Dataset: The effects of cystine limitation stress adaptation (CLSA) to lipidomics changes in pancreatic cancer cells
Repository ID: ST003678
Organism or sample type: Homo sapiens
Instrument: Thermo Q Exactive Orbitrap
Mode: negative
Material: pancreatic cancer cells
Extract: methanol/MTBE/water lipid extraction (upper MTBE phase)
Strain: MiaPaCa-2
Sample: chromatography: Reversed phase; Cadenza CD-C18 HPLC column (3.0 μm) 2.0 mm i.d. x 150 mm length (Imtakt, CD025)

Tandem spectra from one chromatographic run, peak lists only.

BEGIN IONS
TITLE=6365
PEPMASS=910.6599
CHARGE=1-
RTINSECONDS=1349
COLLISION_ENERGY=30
359.2960 100
283.2644 46
360.2993 6
112.9866 5
255.2341 5
END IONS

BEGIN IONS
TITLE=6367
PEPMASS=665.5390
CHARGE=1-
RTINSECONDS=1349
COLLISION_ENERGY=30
601.4571 100
541.4891 91
367.0607 90
89.0691 87
610.6432 85
394.1991 79
END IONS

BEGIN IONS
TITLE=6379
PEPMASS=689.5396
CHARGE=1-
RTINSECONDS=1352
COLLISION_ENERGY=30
255.2333 100
256.2367 43
648.8809 23
467.8677 23
532.4382 23
528.2616 22
522.6505 22
111.1482 22
493.3247 21
678.3296 21
635.3663 21
445.4695 21
106.0634 19
334.6625 19
103.8689 19
END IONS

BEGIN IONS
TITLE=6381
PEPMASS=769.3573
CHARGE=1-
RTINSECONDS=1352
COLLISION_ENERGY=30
61.9882 100
END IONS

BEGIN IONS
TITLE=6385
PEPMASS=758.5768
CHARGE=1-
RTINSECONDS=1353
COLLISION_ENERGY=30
281.2486 100
297.2799 31
269.2489 23
309.2797 15
283.2639 7
681.1901 4
204.8786 4
140.0129 3
291.2116 3
98.9923 3
124.9100 3
357.2251 3
72.0311 3
745.1841 3
END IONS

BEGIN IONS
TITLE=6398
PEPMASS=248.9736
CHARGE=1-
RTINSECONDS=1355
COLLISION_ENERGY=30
248.9735 100
112.9868 33
103.9213 1
END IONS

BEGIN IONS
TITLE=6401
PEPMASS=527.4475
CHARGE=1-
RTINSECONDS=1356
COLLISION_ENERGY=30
527.4468 100
502.9466 1
187.8665 1
227.7363 1
90.0830 1
412.0179 1
392.7559 1
71.0138 1
431.1174 1
208.2287 1
141.8914 1
51.9342 1
END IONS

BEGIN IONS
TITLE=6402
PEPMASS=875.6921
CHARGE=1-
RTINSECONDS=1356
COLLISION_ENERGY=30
168.0440 100
815.6675 36
78.9594 24
122.9862 6
816.6730 4
873.4061 3
735.4729 3
553.8978 3
553.9404 3
END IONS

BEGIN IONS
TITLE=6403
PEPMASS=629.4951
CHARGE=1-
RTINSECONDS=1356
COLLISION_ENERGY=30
345.0551 100
461.7003 99
275.9501 96
91.1254 88
170.1613 86
243.1629 83
END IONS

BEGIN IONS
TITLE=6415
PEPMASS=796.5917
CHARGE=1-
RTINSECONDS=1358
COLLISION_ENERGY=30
333.2803 100
283.2642 28
279.2328 7
281.2486 4
255.2332 4
END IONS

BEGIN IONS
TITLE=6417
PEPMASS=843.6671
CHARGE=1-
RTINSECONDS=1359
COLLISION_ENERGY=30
168.0439 100
783.6435 93
78.9594 37
784.6459 11
281.2487 9
309.2802 8
152.9967 6
337.3112 4
87.0757 4
122.9862 4
338.3155 4
253.2173 3
END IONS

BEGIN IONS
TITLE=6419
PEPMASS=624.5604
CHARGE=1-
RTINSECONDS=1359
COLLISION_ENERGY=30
578.5524 100
336.3275 42
322.3114 33
175.8154 24
308.2979 23
286.3331 22
61.9883 21
78.9485 20
END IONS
